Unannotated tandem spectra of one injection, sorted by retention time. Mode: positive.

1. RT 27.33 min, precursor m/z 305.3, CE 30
68.0 ... 5103, 68.1 ... 5454, 77.2 ... 4590, 107.4 ... 4480, 129.2 ... 4536, 205.1 ... 5049, 214.4 ... 4500, 224.2 ... 10000, 283.6 ... 5200, 301.5 ... 5674

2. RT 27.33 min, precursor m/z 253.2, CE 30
68.6 ... 6621, 69.1 ... 6201, 85.1 ... 7051, 102.1 ... 6382, 107.8 ... 6509, 168.1 ... 6489, 170.1 ... 6226, 219.0 ... 6255, 224.2 ... 10000, 225.1 ... 7383

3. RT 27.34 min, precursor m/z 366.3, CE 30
60.9 ... 6421, 62.8 ... 6602, 68.0 ... 6206, 71.0 ... 6543, 73.9 ... 6226, 169.5 ... 6758, 224.5 ... 10000, 224.6 ... 7817, 301.5 ... 6445, 364.7 ... 6772

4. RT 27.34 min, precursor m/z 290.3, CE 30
58.5 ... 7163, 63.2 ... 5669, 71.4 ... 6343, 74.4 ... 5537, 86.5 ... 5356, 88.2 ... 6162, 133.3 ... 5571, 224.5 ... 6006, 224.5 ... 10000, 231.3 ... 6064

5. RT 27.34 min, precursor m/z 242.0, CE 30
153.7 ... 7067, 197.3 ... 7542, 224.5 ... 10000, 225.1 ... 8734, 225.1 ... 9712

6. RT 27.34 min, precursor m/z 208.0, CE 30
57.2 ... 7993, 58.8 ... 9053, 62.5 ... 9150, 64.9 ... 8599, 65.2 ... 8188, 70.5 ... 9136, 70.5 ... 8442, 73.8 ... 9478, 91.2 ... 8066, 94.7 ... 10000

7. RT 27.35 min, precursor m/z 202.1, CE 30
57.8 ... 9409, 62.6 ... 8706, 70.6 ... 10000, 87.9 ... 9326, 92.7 ... 8340, 113.7 ... 8267, 121.3 ... 9009, 136.0 ... 8706, 138.0 ... 9336, 169.2 ... 8540

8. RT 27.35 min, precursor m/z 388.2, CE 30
60.1 ... 4187, 62.5 ... 6064, 73.6 ... 4861, 75.0 ... 3940, 83.9 ... 3882, 87.8 ... 4043, 115.6 ... 4326, 206.2 ... 4109, 224.5 ... 10000, 347.0 ... 4460

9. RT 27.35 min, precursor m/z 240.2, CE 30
50.2 ... 6538, 63.1 ... 7661, 65.7 ... 9512, 69.2 ... 7183, 81.7 ... 6553, 82.4 ... 6367, 84.5 ... 6460, 95.6 ... 6387, 100.6 ... 7085, 224.5 ... 10000

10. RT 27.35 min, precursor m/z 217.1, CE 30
61.9 ... 7881, 63.4 ... 7422, 66.0 ... 7285, 68.7 ... 7773, 75.8 ... 7441, 78.0 ... 7461, 109.1 ... 7485, 142.7 ... 10000, 193.3 ... 7261, 198.9 ... 8232

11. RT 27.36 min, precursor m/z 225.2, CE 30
57.1 ... 3506, 63.1 ... 4309, 65.5 ... 3762, 159.6 ... 3845, 160.0 ... 3809, 179.5 ... 4097, 224.9 ... 10000

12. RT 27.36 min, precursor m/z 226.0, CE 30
54.5 ... 8750, 56.4 ... 8213, 63.6 ... 10000, 66.2 ... 9712, 84.3 ... 7998, 98.2 ... 8452, 127.4 ... 8589, 139.8 ... 8257, 215.2 ... 8516, 221.0 ... 8506

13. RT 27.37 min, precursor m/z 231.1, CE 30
54.7 ... 7139, 57.7 ... 7524, 65.5 ... 8140, 71.8 ... 7402, 74.3 ... 7090, 93.6 ... 8013, 103.2 ... 7104, 141.4 ... 7329, 187.7 ... 8193, 224.8 ... 10000

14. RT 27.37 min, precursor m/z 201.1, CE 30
58.9 ... 8032, 66.1 ... 7134, 66.2 ... 8540, 71.6 ... 7085, 71.7 ... 6929, 78.1 ... 10000, 83.4 ... 7104, 122.9 ... 7583, 152.2 ... 7354, 179.0 ... 8345

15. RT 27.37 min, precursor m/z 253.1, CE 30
63.4 ... 7896, 63.8 ... 7705, 64.8 ... 7705, 68.7 ... 10000, 68.8 ... 7603, 73.8 ... 7319, 148.6 ... 7393, 224.2 ... 9751, 225.1 ... 9971, 230.5 ... 7241

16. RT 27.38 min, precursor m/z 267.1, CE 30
68.8 ... 5469, 89.5 ... 5474, 106.3 ... 5811, 133.5 ... 6431, 172.9 ... 5889, 173.4 ... 5347, 180.5 ... 5479, 196.7 ... 6250, 223.9 ... 10000, 225.1 ... 5869

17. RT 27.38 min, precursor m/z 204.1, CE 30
74.1 ... 9521, 91.1 ... 9038, 92.7 ... 9341, 107.8 ... 9419, 108.0 ... 9243, 113.9 ... 9331, 115.3 ... 9561, 137.6 ... 9380, 141.5 ... 9810, 183.9 ... 10000

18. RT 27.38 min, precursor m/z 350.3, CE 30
62.0 ... 3228, 68.1 ... 3254, 71.0 ... 3267, 77.4 ... 3213, 134.2 ... 3281, 138.2 ... 3389, 159.9 ... 3555, 208.5 ... 3210, 223.4 ... 10000, 301.5 ... 3799

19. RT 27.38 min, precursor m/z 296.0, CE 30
61.1 ... 9502, 61.2 ... 8906, 66.0 ... 9624, 82.2 ... 10000, 83.3 ... 8936, 85.2 ... 9697, 152.7 ... 9541, 163.3 ... 9707, 223.4 ... 9668, 225.1 ... 9893

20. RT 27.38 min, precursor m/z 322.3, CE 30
65.4 ... 4834, 70.8 ... 4653, 92.6 ... 5093, 102.1 ... 4041, 114.6 ... 4060, 138.5 ... 4543, 176.9 ... 4121, 225.3 ... 10000, 236.8 ... 4136, 267.9 ... 4060

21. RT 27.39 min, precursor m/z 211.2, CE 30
56.5 ... 8716, 78.0 ... 9072, 80.7 ... 8506, 91.2 ... 8560, 107.2 ... 8423, 108.9 ... 8999, 112.8 ... 8359, 129.3 ... 8237, 177.4 ... 8271, 184.4 ... 10000

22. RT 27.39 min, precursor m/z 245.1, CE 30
62.8 ... 2998, 74.0 ... 3755, 90.6 ... 3147, 99.5 ... 3145, 114.3 ... 3210, 148.1 ... 2915, 160.3 ... 3042, 174.6 ... 3030, 222.4 ... 5625, 222.4 ... 10000

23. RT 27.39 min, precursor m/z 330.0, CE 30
62.8 ... 3994, 62.8 ... 3508, 62.8 ... 3689, 62.9 ... 3848, 65.5 ... 4214, 68.1 ... 3506, 91.1 ... 3804, 102.2 ... 3943, 111.2 ... 3484, 224.9 ... 10000

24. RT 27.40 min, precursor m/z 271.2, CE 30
53.9 ... 5776, 61.1 ... 5879, 66.1 ... 5991, 68.2 ... 5913, 68.8 ... 6421, 74.7 ... 6655, 88.5 ... 5889, 115.0 ... 6597, 223.8 ... 10000, 225.1 ... 7622

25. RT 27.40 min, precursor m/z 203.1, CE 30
57.9 ... 8481, 60.4 ... 8701, 69.1 ... 7949, 74.1 ... 10000, 74.6 ... 8608, 79.7 ... 8291, 115.2 ... 8740, 136.6 ... 9272, 165.1 ... 8442, 174.6 ... 9214

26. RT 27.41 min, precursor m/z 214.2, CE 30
59.6 ... 7891, 65.5 ... 8862, 68.0 ... 8643, 74.9 ... 8237, 88.4 ... 10000, 107.6 ... 9639, 115.3 ... 9487, 174.6 ... 9766, 193.8 ... 8374, 195.6 ... 9492

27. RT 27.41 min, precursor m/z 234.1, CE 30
54.9 ... 8296, 61.0 ... 7344, 63.5 ... 7881, 66.8 ... 6992, 68.7 ... 7378, 92.8 ... 7896, 98.5 ... 7764, 123.5 ... 6777, 224.7 ... 8755, 225.1 ... 10000

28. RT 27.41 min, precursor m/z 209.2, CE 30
50.9 ... 8765, 59.9 ... 8828, 65.4 ... 8877, 68.2 ... 8628, 71.0 ... 9111, 76.6 ... 8462, 84.2 ... 8501, 121.0 ... 8164, 168.7 ... 10000, 192.6 ... 8174

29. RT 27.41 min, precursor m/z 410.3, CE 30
60.3 ... 5762, 65.3 ... 7510, 70.5 ... 6055, 87.8 ... 5806, 100.4 ... 6250, 153.6 ... 5938, 225.3 ... 7095, 225.3 ... 10000, 246.8 ... 6030, 256.8 ... 5933

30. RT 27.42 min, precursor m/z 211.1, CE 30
55.7 ... 8374, 62.8 ... 8413, 77.1 ... 8838, 77.1 ... 10000, 78.2 ... 9033, 81.7 ... 8872, 102.1 ... 9727, 149.2 ... 8760, 157.9 ... 8525, 201.9 ... 8643

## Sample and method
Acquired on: Thermo Q Exactive HF-X Orbitrap
Sample: run type: pooled QC; method: reversed phase C30, polarity switching; chromatography: Reversed phase; Thermo Accucore C30 (150 x 2.1 mm, 2.6 µm); sec fraction: QC Pool; sample source: Plasma VLDL Fraction; material: Blood (plasma)
Study: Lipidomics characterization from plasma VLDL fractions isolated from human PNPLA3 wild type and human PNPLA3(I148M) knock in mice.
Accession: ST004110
